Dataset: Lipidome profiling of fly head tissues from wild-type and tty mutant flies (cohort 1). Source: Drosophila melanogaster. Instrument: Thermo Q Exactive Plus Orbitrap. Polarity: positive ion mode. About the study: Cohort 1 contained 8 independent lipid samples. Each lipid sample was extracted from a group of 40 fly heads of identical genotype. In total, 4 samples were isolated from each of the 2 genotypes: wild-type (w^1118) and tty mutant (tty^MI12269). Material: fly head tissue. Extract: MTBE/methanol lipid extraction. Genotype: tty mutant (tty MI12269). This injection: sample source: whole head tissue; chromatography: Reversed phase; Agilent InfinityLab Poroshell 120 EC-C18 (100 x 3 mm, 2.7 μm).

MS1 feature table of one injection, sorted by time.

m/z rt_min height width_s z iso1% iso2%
684.666 17.76 1.4e5 10 - - -
385.383 17.78 1.9e5 10 1 31 -
939.835 17.79 1.3e5 9 1 64 -
419.316 17.81 5.8e5 319 - - -
685.669 17.81 7.0e4 10 - - -
965.851 17.82 1.0e5 12 1 68 29
986.911 17.83 4.5e5 13 1 71 26
1013.931 17.89 9.5e4 15 1 43 -
1012.927 17.92 1.4e5 15 - - -
699.685 17.92 5.8e4 10 - - -
399.399 17.92 1.4e5 10 1 30 -
698.682 17.95 1.0e5 9 - - -
948.896 17.96 2.6e5 12 1 64 -
893.872 18.00 8.2e4 9 1 28 -
950.902 18.00 6.1e4 12 - - -
974.912 18.01 1.7e5 16 - - -
449.912 18.01 6.2e4 280 - - -
892.869 18.03 1.1e5 10 - - -
1000.927 18.03 5.8e4 16 - - -
359.316 18.04 1.1e5 285 - - -
1193.110 18.04 6.3e4 10 1 86 -
975.915 18.05 1.2e5 15 - - -
918.885 18.06 1.3e5 11 1 71 21
360.181 18.16 2.1e5 316 - - -
962.912 18.19 3.6e5 11 1 66 -
353.175 18.19 6.1e4 280 - - -
964.918 18.22 8.5e4 11 - - -
988.927 18.26 3.7e5 13 1 74 26
1016.950 18.26 6.3e4 14 1 37 -
447.347 18.27 2.2e5 308 - - -
750.807 18.29 7.5e4 11 1 52 -
1015.946 18.30 1.6e5 14 - - -
1014.943 18.32 2.1e5 14 - - -
434.311 18.39 2.7e5 333 - - -
339.345 18.39 1.7e5 317 - - -
331.284 18.40 8.8e4 301 - - -
370.201 18.41 1.7e5 316 - - -
430.888 18.42 3.0e5 299 - - -
736.827 18.44 2.0e5 11 1 58 -
741.783 18.44 7.5e4 8 - - -
976.927 18.44 6.9e4 18 1 70 -
447.915 18.51 8.1e4 295 - - -
548.504 18.52 1.2e5 300 - - -
388.212 18.61 1.1e5 287 - - -
990.943 18.72 1.4e5 17 1 73 -
1017.962 18.75 9.8e4 17 - - -
1016.959 18.78 1.5e5 16 - - -
1042.975 18.91 6.6e4 19 - - -
774.807 18.97 1.3e5 11 1 60 16
834.901 18.98 6.4e4 11 - - -
464.374 19.15 6.9e4 281 - - -
428.891 19.19 1.6e5 300 - - -
436.342 19.19 5.9e4 282 - - -
1018.974 19.26 9.2e4 18 1 90 -
1044.990 19.38 7.3e4 19 1 82 -
802.838 19.57 2.0e5 11 1 65 18
862.932 19.57 1.2e5 11 1 63 21
309.204 19.69 6.0e4 281 - - -
441.298 20.08 9.4e4 261 - - -
830.869 20.24 1.7e5 11 1 60 17
413.266 20.41 1.2e5 260 - - -
407.284 20.41 8.5e4 282 - - -
416.374 20.53 8.3e4 283 - - -
406.280 20.98 3.8e5 303 - - -
381.298 21.01 6.0e4 250 - - -
858.900 21.02 6.0e4 13 1 67 -
360.324 21.11 1.1e5 256 - - -
743.419 21.11 8.0e4 219 1 40 -
888.948 21.34 7.5e4 12 1 61 24
321.240 21.36 6.9e4 256 - - -
393.297 21.51 1.5e5 268 - - -
452.870 21.51 7.0e4 267 - - -
307.100 21.55 8.4e4 281 - - -
511.077 21.66 1.2e5 203 - - -
451.019 21.70 1.6e5 228 - - -
375.157 21.74 6.8e4 259 - - -
384.207 21.75 2.4e5 267 - - -
331.209 22.07 7.8e4 152 1 18 -
516.209 22.09 1.3e5 17 1 27 9
354.140 22.16 7.4e4 16 - - -
365.136 22.23 2.7e5 262 1 25 -
337.105 22.23 2.5e5 254 1 19 -
365.106 22.23 8.0e4 16 1 15 -
381.111 22.24 6.6e4 14 - - -
515.009 22.26 1.5e5 9 1 12 -
399.179 22.26 4.5e5 12 1 20 -
433.005 22.26 2.3e5 9 1 12 -
351.002 22.27 2.6e5 11 1 10 -
730.577 22.27 1.5e5 22 1 49 6
742.540 22.27 1.0e5 30 1 46 -
689.561 22.27 6.0e4 24 - - -
718.540 22.28 1.7e5 26 1 46 10
744.556 22.28 1.7e5 23 1 47 -
716.524 22.28 1.4e5 29 1 42 -
728.561 22.28 8.8e4 22 1 55 -
810.528 22.28 8.7e4 9 1 47 -
353.079 22.28 5.8e4 12 1 22 -
301.142 22.29 1.7e5 21 1 18 -
790.563 22.29 9.2e4 23 1 54 -
740.524 22.29 7.1e4 22 1 50 -
426.989 22.32 1.1e5 11 1 12 -
788.546 22.39 2.9e5 26 1 49 -
786.530 22.39 1.8e5 25 - - -
344.985 22.40 3.7e5 15 - - -
782.499 22.40 7.2e4 29 1 48 -
787.534 22.43 8.6e4 26 - - -
784.515 22.44 1.2e5 26 - - -
360.959 22.44 6.5e4 16 1 9 57
404.994 22.51 8.8e4 20 1 13 13
322.991 22.56 1.9e5 24 1 6 14
356.941 22.60 1.3e5 34 - - -
480.980 22.60 7.6e4 23 - - -
398.977 22.67 9.2e4 25 - - -
319.056 22.67 6.8e4 31 1 14 -
475.012 22.67 6.1e4 33 - - -
456.943 22.69 7.0e4 37 - - -
301.045 22.70 1.5e5 29 1 6 -
654.948 22.75 6.1e4 34 1 18 -
